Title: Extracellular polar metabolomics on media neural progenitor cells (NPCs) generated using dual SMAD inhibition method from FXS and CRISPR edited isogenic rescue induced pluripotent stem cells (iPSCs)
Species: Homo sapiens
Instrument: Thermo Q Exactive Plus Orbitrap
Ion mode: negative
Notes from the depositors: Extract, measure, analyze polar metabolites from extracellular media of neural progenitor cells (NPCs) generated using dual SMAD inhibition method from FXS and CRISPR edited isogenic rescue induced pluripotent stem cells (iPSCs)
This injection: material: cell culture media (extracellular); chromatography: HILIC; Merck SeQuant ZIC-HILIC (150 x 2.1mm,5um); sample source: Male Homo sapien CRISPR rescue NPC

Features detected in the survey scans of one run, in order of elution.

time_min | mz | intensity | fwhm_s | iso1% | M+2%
10.06 | 146.024 | 9.5e4 | 63 | - | -
10.06 | 170.081 | 7.5e4 | 16 | - | -
10.08 | 283.104 | 9.8e4 | 22 | - | -
10.11 | 133.050 | 5.9e5 | 10 | - | -
10.11 | 264.101 | 2.6e5 | 30 | 4 | 3
10.11 | 169.051 | 1.3e5 | 7 | - | -
10.11 | 164.082 | 1.2e5 | 40 | - | -
10.11 | 203.093 | 1.2e5 | 9 | - | -
10.11 | 241.084 | 1.1e5 | 7 | - | -
10.11 | 252.100 | 1.1e5 | 25 | - | -
10.11 | 213.078 | 1.1e5 | 9 | - | -
10.11 | 204.088 | 1.0e5 | 21 | - | -
10.11 | 240.089 | 8.8e4 | 7 | - | -
10.11 | 224.094 | 8.4e4 | 8 | - | -
10.11 | 212.057 | 7.7e4 | 20 | - | -
10.11 | 153.030 | 7.7e4 | 33 | - | -
10.11 | 251.105 | 7.6e4 | 7 | - | -
10.11 | 217.072 | 7.3e4 | 10 | - | -
10.11 | 235.953 | 6.3e4 | 11 | - | -
10.11 | 100.003 | 6.0e4 | 19 | - | -
10.11 | 201.089 | 6.0e4 | 6 | - | -
10.11 | 239.068 | 5.9e4 | 4 | - | -
10.11 | 95.060 | 5.9e4 | 6 | - | -
10.11 | 219.088 | 5.9e4 | 6 | - | -
10.13 | 91.021 | 2.8e5 | 224 | - | -
10.13 | 135.030 | 1.7e5 | 9 | - | -
10.13 | 217.109 | 7.6e4 | 29 | - | -
10.13 | 392.863 | 7.2e4 | 82 | - | -
10.13 | 122.043 | 7.0e4 | 52 | - | -
10.16 | 94.970 | 9.6e4 | 14 | - | -
10.16 | 95.012 | 9.1e4 | 10 | - | -
10.16 | 188.093 | 5.8e4 | 6 | - | -
10.18 | 234.921 | 3.6e5 | 112 | - | -
10.18 | 427.061 | 1.6e5 | 31 | - | -
10.18 | 152.970 | 9.2e4 | 111 | - | -
10.20 | 135.030 | 1.7e5 | 6 | - | -
10.20 | 232.937 | 7.3e4 | 14 | - | -
10.20 | 429.056 | 6.9e4 | 37 | - | -
10.23 | 108.019 | 5.5e5 | 11 | - | -
10.23 | 233.924 | 5.2e5 | 116 | - | -
10.23 | 133.051 | 5.1e5 | 7 | - | -
10.23 | 138.066 | 3.3e5 | 43 | - | -
10.23 | 231.941 | 1.2e5 | 13 | - | -
10.23 | 187.073 | 9.7e4 | 6 | - | -
10.23 | 232.084 | 8.8e4 | 11 | - | -
10.23 | 218.068 | 7.4e4 | 13 | - | -
10.23 | 155.045 | 7.0e4 | 13 | - | -
10.23 | 93.045 | 6.5e4 | 9 | - | -
10.23 | 126.018 | 6.3e4 | 13 | - | -
10.23 | 187.097 | 5.8e4 | 17 | - | -
10.25 | 149.046 | 3.9e5 | 22 | - | -
10.25 | 172.062 | 3.2e5 | 9 | - | -
10.25 | 173.046 | 2.8e5 | 20 | - | -
10.25 | 133.040 | 2.4e5 | 10 | - | -
10.25 | 158.046 | 2.1e5 | 30 | - | -
10.25 | 108.055 | 2.1e5 | 39 | - | -
10.25 | 89.013 | 1.4e5 | 19 | - | -
10.25 | 134.959 | 1.4e5 | 114 | - | -
10.25 | 200.057 | 1.4e5 | 29 | - | -
10.25 | 148.062 | 1.3e5 | 19 | - | -
10.25 | 158.071 | 1.1e5 | 30 | - | -
10.25 | 135.066 | 1.0e5 | 27 | - | -
10.25 | 151.061 | 9.9e4 | 13 | - | -
10.25 | 158.035 | 9.9e4 | 11 | - | -
10.25 | 147.055 | 9.8e4 | 11 | - | -
10.25 | 172.051 | 8.4e4 | 6 | - | -
10.25 | 177.041 | 8.2e4 | 14 | - | -
10.25 | 213.078 | 7.7e4 | 9 | - | -
10.25 | 190.061 | 6.7e4 | 17 | - | -
10.28 | 171.067 | 7.0e5 | 30 | - | -
10.28 | 120.056 | 6.8e5 | 43 | - | -
10.28 | 130.040 | 6.1e5 | 19 | - | -
10.28 | 159.067 | 5.9e5 | 30 | - | -
10.28 | 133.050 | 5.9e5 | 9 | - | -
10.28 | 147.067 | 5.7e5 | 42 | - | -
10.28 | 186.078 | 5.6e5 | 16 | - | -
10.28 | 150.066 | 5.3e5 | 29 | - | -
10.28 | 175.062 | 5.2e5 | 9 | - | -
10.28 | 189.077 | 3.8e5 | 30 | - | -
10.28 | 187.062 | 3.2e5 | 19 | - | -
10.28 | 144.056 | 3.0e5 | 29 | - | -
10.28 | 198.078 | 3.0e5 | 30 | - | -
10.28 | 119.024 | 2.7e5 | 13 | - | -
10.28 | 214.073 | 2.2e5 | 30 | - | -
10.28 | 161.082 | 2.1e5 | 9 | - | -
10.28 | 213.089 | 2.1e5 | 19 | - | -
10.28 | 135.030 | 2.1e5 | 9 | - | -
10.28 | 185.082 | 1.7e5 | 20 | - | -
10.28 | 200.093 | 1.6e5 | 20 | - | -
10.28 | 162.078 | 1.5e5 | 19 | - | -
10.28 | 203.093 | 1.4e5 | 9 | - | -
10.28 | 211.073 | 1.4e5 | 16 | - | -
10.28 | 133.059 | 1.4e5 | 35 | - | -
10.28 | 172.949 | 1.4e5 | 13 | - | -
10.28 | 176.057 | 1.2e5 | 29 | - | -
10.28 | 132.019 | 1.2e5 | 14 | - | -
10.28 | 146.054 | 1.2e5 | 7 | - | -
10.28 | 95.012 | 1.1e5 | 33 | - | -
10.28 | 155.035 | 1.1e5 | 7 | - | -
10.28 | 215.093 | 1.0e5 | 6 | - | -
